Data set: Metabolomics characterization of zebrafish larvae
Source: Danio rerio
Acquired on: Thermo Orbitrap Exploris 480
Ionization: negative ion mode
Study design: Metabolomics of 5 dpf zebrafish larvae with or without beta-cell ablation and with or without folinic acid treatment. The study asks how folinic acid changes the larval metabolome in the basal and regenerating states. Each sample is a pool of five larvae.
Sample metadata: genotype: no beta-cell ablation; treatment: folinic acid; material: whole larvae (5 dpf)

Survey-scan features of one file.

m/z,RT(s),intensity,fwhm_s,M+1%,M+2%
348.157,174,1.1e5,3,-,-
276.628,174,1.1e5,3,-,-
306.055,174,1.1e5,3,-,-
390.170,174,9.9e4,3,-,-
407.218,174,9.9e4,3,-,-
312.112,174,9.1e4,2,-,-
543.245,174,8.9e4,4,-,-
559.315,174,8.6e4,3,-,-
476.278,174,8.4e4,3,-,-
595.385,174,7.7e4,3,-,-
333.174,174,7.1e4,3,-,-
158.082,174,7.0e4,20,-,-
279.233,174,6.0e4,10,-,-
377.218,174,5.5e4,6,-,-
461.114,174,5.5e5,5,20,-
481.246,174,5.2e5,7,24,-
881.518,174,1.8e5,4,-,-
352.155,174,1.8e5,3,-,-
611.379,174,1.7e5,4,32,-
591.317,174,1.6e5,3,42,-
605.333,174,1.4e5,7,63,-
468.238,174,1.1e5,5,56,-
745.384,174,1.1e5,3,50,-
602.302,174,1.1e5,3,-,-
216.612,174,8.8e4,3,-,-
250.014,174,8.2e4,9,-,-
480.239,175,3.1e5,5,51,-
467.231,175,2.1e5,5,51,-
494.756,176,5.4e4,4,-,-
134.061,176,3.5e5,12,-,-
386.146,176,2.8e5,8,19,-
481.748,176,2.2e5,7,-,-
364.098,176,1.2e5,10,-,-
849.548,176,8.5e4,20,-,-
505.183,176,8.0e4,6,-,-
230.071,176,7.1e4,6,-,-
224.056,176,6.0e4,5,-,-
79.030,177,4.9e5,8,-,-
95.025,177,3.8e5,118,-,-
278.090,177,2.1e5,15,-,-
